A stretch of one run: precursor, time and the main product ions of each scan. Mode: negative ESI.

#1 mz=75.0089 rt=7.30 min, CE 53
mz = { 66.0920, 68.5048, 68.5517, 75.0091 };
intensity = { 40, 48, 54, 999 };

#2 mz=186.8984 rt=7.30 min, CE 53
mz = { 61.9884, 91.9918, 122.8957, 141.8699, 186.8989 };
intensity = { 999, 64, 343, 76, 82 };

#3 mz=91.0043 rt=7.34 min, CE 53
mz = { 64.3595, 69.7357, 80.2911 };
intensity = { 853, 965, 999 };

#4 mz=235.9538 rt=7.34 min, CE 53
mz = { 61.9883 };
intensity = { 999 };

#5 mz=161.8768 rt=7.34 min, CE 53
mz = { 61.9884, 63.9103, 89.0585, 91.9906, 143.8664, 151.1182, 161.8767 };
intensity = { 270, 51, 53, 64, 999, 50, 732 };

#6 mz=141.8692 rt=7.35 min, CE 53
mz = { 91.9930, 120.8963, 127.8347, 141.8698 };
intensity = { 274, 176, 180, 999 };

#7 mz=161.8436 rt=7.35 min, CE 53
mz = { 61.9884, 63.8987, 76.9938, 91.9923, 143.8666, 161.8437 };
intensity = { 198, 41, 47, 65, 999, 569 };

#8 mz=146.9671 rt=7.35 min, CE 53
mz = { 58.9589, 61.9883, 87.9260, 91.9895, 91.9946, 102.9498, 103.9214, 105.9376, 119.9317, 123.9480 };
intensity = { 122, 999, 249, 67, 51, 161, 52, 59, 41, 64 };

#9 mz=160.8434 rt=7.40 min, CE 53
mz = { 160.8435 };
intensity = { 999 };

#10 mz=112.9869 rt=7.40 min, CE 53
mz = { 68.9959, 112.9871 };
intensity = { 999, 38 };

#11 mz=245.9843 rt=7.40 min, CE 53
mz = { 61.9883 };
intensity = { 999 };

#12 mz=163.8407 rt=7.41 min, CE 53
mz = { 61.9884, 66.0098, 91.9916, 145.8638, 163.8412 };
intensity = { 85, 999, 121, 217, 637 };

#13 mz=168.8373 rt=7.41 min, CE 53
mz = { 61.9883, 66.9427, 69.0096, 76.9702, 91.9883, 91.9932, 96.9611, 122.8958, 124.8873, 168.8374 };
intensity = { 884, 122, 202, 131, 139, 181, 145, 999, 134, 552 };

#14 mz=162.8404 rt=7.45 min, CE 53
mz = { 91.9911, 118.9942, 162.8405 };
intensity = { 7, 7, 999 };

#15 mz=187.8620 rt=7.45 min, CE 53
mz = { 61.9883, 141.8696, 159.8801, 187.8621 };
intensity = { 999, 852, 423, 83 };

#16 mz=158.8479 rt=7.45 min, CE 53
mz = { 68.9959, 140.9814, 158.8480 };
intensity = { 459, 44, 999 };

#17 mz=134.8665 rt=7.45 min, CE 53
mz = { 108.1222, 114.9247, 134.8669 };
intensity = { 8, 8, 999 };

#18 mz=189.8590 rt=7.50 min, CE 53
mz = { 61.9884, 143.8665, 161.8771, 189.8591 };
intensity = { 999, 697, 442, 72 };

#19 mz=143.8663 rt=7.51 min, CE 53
mz = { 54.5774, 91.9921, 117.1341, 143.8663 };
intensity = { 326, 572, 465, 999 };

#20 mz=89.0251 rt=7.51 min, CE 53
mz = { 50.4361, 73.5671, 81.6109, 89.0251 };
intensity = { 84, 85, 91, 999 };

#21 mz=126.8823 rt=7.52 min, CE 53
mz = { 58.9928, 65.0819, 66.0438, 68.9014, 82.9465, 89.9165, 91.9924, 113.1334, 126.8828 };
intensity = { 46, 44, 47, 50, 999, 42, 56, 49, 167 };

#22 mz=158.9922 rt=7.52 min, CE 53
mz = { 68.9959, 91.9887, 141.8696 };
intensity = { 999, 86, 149 };

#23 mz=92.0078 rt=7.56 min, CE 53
mz = { 58.3730, 68.7917, 77.6627, 85.1121 };
intensity = { 828, 999, 861, 845 };

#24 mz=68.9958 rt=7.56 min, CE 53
mz = { 55.9668, 58.9147 };
intensity = { 999, 885 };

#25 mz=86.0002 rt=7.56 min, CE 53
mz = { 50.9338, 58.6633, 68.6708, 71.5192, 72.4689, 86.0002 };
intensity = { 64, 61, 63, 74, 64, 999 };

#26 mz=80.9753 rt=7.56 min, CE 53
mz = { 57.3497, 62.8699, 63.0733, 75.0556, 76.4067 };
intensity = { 884, 867, 814, 878, 999 };

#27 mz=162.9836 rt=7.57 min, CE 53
mz = { 118.9940 };
intensity = { 999 };

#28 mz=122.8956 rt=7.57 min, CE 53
mz = { 76.9702, 91.9905, 94.9811, 122.8956 };
intensity = { 999, 379, 402, 967 };

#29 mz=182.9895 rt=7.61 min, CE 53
mz = { 68.9959, 112.9871 };
intensity = { 999, 255 };

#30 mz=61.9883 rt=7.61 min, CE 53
mz = { 61.9883 };
intensity = { 999 };

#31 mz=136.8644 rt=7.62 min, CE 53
mz = { 65.9986, 90.0781, 92.9209, 93.0354, 98.9444, 127.0243, 136.8642 };
intensity = { 32, 29, 81, 65, 27, 25, 999 };

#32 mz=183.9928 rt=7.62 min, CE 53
mz = { 68.9958, 69.9992, 91.9929, 112.9873, 113.9904, 131.0078, 137.9065 };
intensity = { 999, 447, 51, 86, 268, 35, 238 };

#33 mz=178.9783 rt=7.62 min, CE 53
mz = { 84.9913, 90.9254, 91.9919, 158.9522 };
intensity = { 999, 70, 99, 75 };

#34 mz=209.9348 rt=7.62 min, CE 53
mz = { 51.8216, 58.7040, 58.7944, 60.4240, 61.9884, 70.8599, 81.6329, 83.0517, 148.7997, 155.9486 };
intensity = { 353, 336, 354, 348, 573, 398, 465, 362, 396, 999 };

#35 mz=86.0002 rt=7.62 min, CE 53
mz = { 62.6916, 70.9456, 71.2380, 78.0602 };
intensity = { 768, 828, 999, 928 };

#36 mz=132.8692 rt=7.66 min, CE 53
mz = { 55.0188, 67.9605, 68.9958, 91.9897, 106.0294, 112.9869, 128.9251, 130.0125, 132.8693 };
intensity = { 7, 8, 201, 12, 11, 31, 12, 10, 999 };

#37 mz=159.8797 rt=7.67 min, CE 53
mz = { 61.9884, 91.9892, 141.8694, 159.8801 };
intensity = { 545, 52, 999, 754 };

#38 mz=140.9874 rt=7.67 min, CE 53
mz = { 53.3533, 54.2360, 57.3471, 68.9959, 76.9704, 138.5668 };
intensity = { 43, 43, 44, 999, 134, 67 };

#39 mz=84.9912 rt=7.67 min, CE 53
mz = { 52.7147, 62.0344, 65.2259, 84.9913 };
intensity = { 71, 59, 60, 999 };

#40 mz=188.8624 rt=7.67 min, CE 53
mz = { 61.9884, 62.9854, 85.9305, 100.9542, 124.8925, 141.8700, 142.8697, 159.8803, 160.8806, 188.8628 };
intensity = { 999, 100, 47, 61, 175, 58, 315, 52, 245, 63 };

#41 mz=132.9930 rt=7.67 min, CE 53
mz = { 68.9958, 88.9949, 112.9871 };
intensity = { 999, 47, 172 };

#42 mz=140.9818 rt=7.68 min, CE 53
mz = { 60.9867, 68.9958, 76.9705, 91.9912, 110.9418 };
intensity = { 39, 999, 108, 57, 47 };

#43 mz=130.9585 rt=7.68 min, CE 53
mz = { 58.9725, 86.0111, 86.9410, 91.9933 };
intensity = { 678, 900, 999, 949 };

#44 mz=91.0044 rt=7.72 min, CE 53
mz = { 50.7838, 55.8850, 66.3407 };
intensity = { 842, 999, 838 };

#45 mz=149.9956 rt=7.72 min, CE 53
mz = { 91.9908, 106.0062, 147.1068, 149.9955 };
intensity = { 313, 370, 160, 999 };

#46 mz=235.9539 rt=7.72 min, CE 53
mz = { 61.9884 };
intensity = { 999 };

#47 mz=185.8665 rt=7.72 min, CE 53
mz = { 61.9883, 91.9897, 139.8742, 139.9044, 157.8846, 185.8668 };
intensity = { 999, 33, 620, 96, 391, 69 };

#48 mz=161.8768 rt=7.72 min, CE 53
mz = { 61.9884, 86.0264, 88.0223, 91.9928, 129.9970, 143.8665, 161.8770 };
intensity = { 243, 55, 61, 73, 62, 999, 815 };

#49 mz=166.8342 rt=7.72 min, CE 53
mz = { 53.8189, 68.9959, 69.0095, 100.3524, 166.8345 };
intensity = { 73, 503, 432, 93, 999 };

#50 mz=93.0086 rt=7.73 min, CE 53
mz = { 53.0772, 53.0801, 58.0792, 64.0068, 65.0146, 93.0105 };
intensity = { 162, 145, 157, 318, 766, 999 };

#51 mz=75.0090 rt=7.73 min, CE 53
mz = { 59.1451, 75.0090 };
intensity = { 45, 999 };

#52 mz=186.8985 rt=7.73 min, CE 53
mz = { 57.0581, 61.9883, 91.9920, 122.8957, 135.0308, 141.8695, 160.8540, 186.8990 };
intensity = { 36, 999, 70, 348, 46, 59, 38, 106 };

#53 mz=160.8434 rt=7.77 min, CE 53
mz = { 91.9916, 140.1747, 149.9659, 160.8434 };
intensity = { 6, 7, 5, 999 };

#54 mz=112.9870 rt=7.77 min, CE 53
mz = { 68.9959, 112.9871 };
intensity = { 999, 43 };

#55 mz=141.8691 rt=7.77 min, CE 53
mz = { 52.4175, 52.7311, 69.6535, 81.9079, 91.9931, 100.6771, 141.8696 };
intensity = { 154, 147, 156, 177, 285, 204, 999 };

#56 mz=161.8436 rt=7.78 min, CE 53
mz = { 61.9883, 91.9901, 93.0704, 102.0103, 143.8665, 161.8439 };
intensity = { 274, 124, 50, 53, 999, 514 };

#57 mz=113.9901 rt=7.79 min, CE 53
mz = { 68.9959, 69.9992 };
intensity = { 895, 999 };

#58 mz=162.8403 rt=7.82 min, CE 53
mz = { 91.9911, 111.9498, 118.9938, 162.8405 };
intensity = { 9, 5, 16, 999 };

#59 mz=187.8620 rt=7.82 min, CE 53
mz = { 61.9883, 141.8695, 159.8801, 187.8622 };
intensity = { 999, 786, 433, 75 };

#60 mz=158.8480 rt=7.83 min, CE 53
mz = { 52.0315, 68.9959, 91.9918, 158.8480 };
intensity = { 34, 567, 123, 999 };

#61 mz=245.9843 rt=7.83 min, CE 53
mz = { 61.9884 };
intensity = { 999 };

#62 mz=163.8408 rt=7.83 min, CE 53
mz = { 61.9885, 66.0098, 66.9434, 91.9900, 145.8633, 163.8412 };
intensity = { 104, 999, 35, 54, 80, 193 };

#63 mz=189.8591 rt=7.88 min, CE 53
mz = { 61.9883, 143.8665, 161.8771, 189.8592 };
intensity = { 999, 736, 482, 86 };

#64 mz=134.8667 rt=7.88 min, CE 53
mz = { 58.0795, 67.9206, 85.9932, 91.9894, 105.0403, 134.8669 };
intensity = { 9, 8, 9, 10, 9, 999 };

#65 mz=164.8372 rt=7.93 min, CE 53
mz = { 91.9924, 96.9611, 124.9860, 133.1753, 164.8374 };
intensity = { 9, 31, 8, 9, 999 };

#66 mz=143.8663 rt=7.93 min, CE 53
mz = { 51.8547, 63.2679, 66.2677, 69.2269, 125.5078, 140.7817, 143.8667 };
intensity = { 272, 377, 420, 369, 403, 412, 999 };

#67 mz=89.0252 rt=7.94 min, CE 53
mz = { 54.3255, 71.4630, 89.0252 };
intensity = { 67, 83, 999 };

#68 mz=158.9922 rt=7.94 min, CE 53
mz = { 68.9958, 94.8673, 141.8694 };
intensity = { 999, 112, 184 };

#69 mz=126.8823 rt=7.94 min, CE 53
mz = { 57.0130, 71.9666, 72.9173, 82.9465, 91.9884, 91.9933, 126.8828 };
intensity = { 54, 50, 49, 999, 69, 78, 73 };

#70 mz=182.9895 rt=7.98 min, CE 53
mz = { 68.9958, 112.9871 };
intensity = { 999, 276 };

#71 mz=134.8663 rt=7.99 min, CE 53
mz = { 51.0422, 75.0090, 89.9683, 134.8669 };
intensity = { 8, 9, 8, 999 };

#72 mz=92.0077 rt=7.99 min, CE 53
mz = { 50.1653, 53.4586, 53.4957, 54.5995, 71.5541 };
intensity = { 999, 794, 909, 810, 950 };

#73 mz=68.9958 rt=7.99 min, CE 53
mz = { 59.1722, 61.6813 };
intensity = { 877, 999 };

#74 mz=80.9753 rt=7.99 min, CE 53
mz = { 56.2514, 73.8827 };
intensity = { 883, 999 };

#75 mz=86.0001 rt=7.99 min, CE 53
mz = { 50.4008, 54.7065, 56.5465, 66.3768, 67.0674, 70.5469, 76.2797, 80.2328, 86.0002 };
intensity = { 65, 64, 71, 75, 69, 65, 73, 71, 999 };

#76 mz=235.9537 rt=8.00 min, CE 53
mz = { 61.9883, 63.9926, 91.9879, 91.9928, 95.9126, 145.9067 };
intensity = { 999, 35, 36, 52, 31, 34 };

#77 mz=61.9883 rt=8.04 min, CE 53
mz = { 61.9883 };
intensity = { 999 };

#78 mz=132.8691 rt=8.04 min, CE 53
mz = { 68.9958, 76.9128, 112.9871, 132.8693 };
intensity = { 193, 10, 31, 999 };

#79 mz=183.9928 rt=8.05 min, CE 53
mz = { 68.9958, 69.9992, 112.9868, 113.9904, 137.9063 };
intensity = { 999, 548, 130, 235, 262 };

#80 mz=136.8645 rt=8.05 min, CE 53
mz = { 65.9986, 76.8885, 91.9910, 92.9209, 93.0355, 136.8641 };
intensity = { 20, 18, 37, 54, 63, 999 };

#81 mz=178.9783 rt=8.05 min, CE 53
mz = { 84.9912, 91.9890, 113.0737, 160.2019 };
intensity = { 999, 83, 46, 48 };

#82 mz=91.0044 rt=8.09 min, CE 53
mz = { 53.6653, 62.5688 };
intensity = { 999, 993 };

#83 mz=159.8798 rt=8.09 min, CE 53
mz = { 61.9883, 90.8834, 113.0565, 141.8694, 159.8800 };
intensity = { 735, 36, 41, 999, 687 };

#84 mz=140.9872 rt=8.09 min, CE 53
mz = { 52.9030, 68.9958, 76.9703, 118.1574 };
intensity = { 42, 999, 80, 51 };

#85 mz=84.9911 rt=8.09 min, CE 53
mz = { 67.3729, 70.6771, 84.9912 };
intensity = { 60, 49, 999 };

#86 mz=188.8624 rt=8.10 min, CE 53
mz = { 61.9883, 62.9854, 85.9307, 91.9915, 100.9544, 124.8925, 141.8694, 142.8698, 143.8670, 160.8803 };
intensity = { 999, 81, 51, 76, 96, 167, 75, 363, 55, 241 };

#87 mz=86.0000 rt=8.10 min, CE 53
mz = { 50.3171, 54.4625, 63.7610, 70.1195 };
intensity = { 689, 880, 784, 999 };

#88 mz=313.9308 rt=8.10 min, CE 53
mz = { 61.9883 };
intensity = { 999 };

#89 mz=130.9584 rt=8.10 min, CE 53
mz = { 53.8063, 55.9264, 58.3606, 86.9411, 91.9910 };
intensity = { 503, 504, 553, 999, 917 };

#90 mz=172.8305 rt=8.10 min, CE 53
mz = { 76.9703, 94.9815, 128.8796, 154.9487, 172.8315 };
intensity = { 240, 63, 38, 999, 31 };

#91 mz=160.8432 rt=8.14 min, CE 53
mz = { 91.9909, 94.9465, 160.8434 };
intensity = { 12, 5, 999 };

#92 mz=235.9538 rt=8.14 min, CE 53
mz = { 61.9884 };
intensity = { 999 };

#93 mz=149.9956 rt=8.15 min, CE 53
mz = { 91.9934, 106.0058, 143.1171, 149.9959 };
intensity = { 294, 430, 236, 999 };

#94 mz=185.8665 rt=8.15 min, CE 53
mz = { 61.9883, 91.9903, 139.8743, 139.9046, 157.8846, 185.8672 };
intensity = { 999, 31, 631, 112, 397, 75 };

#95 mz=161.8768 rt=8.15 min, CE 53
mz = { 61.9884, 63.8946, 91.9905, 143.8664, 161.8770 };
intensity = { 369, 68, 96, 999, 874 };

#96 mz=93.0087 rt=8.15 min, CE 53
mz = { 50.0575, 64.0069, 65.0146, 76.0322, 93.0104 };
intensity = { 441, 486, 999, 370, 945 };

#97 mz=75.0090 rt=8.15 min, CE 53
mz = { 72.9930, 75.0091 };
intensity = { 60, 999 };

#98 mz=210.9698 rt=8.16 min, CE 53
mz = { 68.9958, 91.9888, 112.9871, 132.1186, 154.9488, 156.9449 };
intensity = { 999, 71, 109, 57, 646, 79 };

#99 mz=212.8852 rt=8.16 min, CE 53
mz = { 61.9883, 68.9960, 76.9704, 91.9902, 96.0873, 110.0660, 120.9005, 150.9170, 184.9023 };
intensity = { 635, 256, 115, 159, 99, 90, 999, 235, 137 };

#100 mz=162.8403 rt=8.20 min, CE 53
mz = { 91.9884, 118.9939, 162.8405 };
intensity = { 5, 12, 999 };

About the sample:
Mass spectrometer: Thermo Q Exactive Orbitrap
Run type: blank
Title: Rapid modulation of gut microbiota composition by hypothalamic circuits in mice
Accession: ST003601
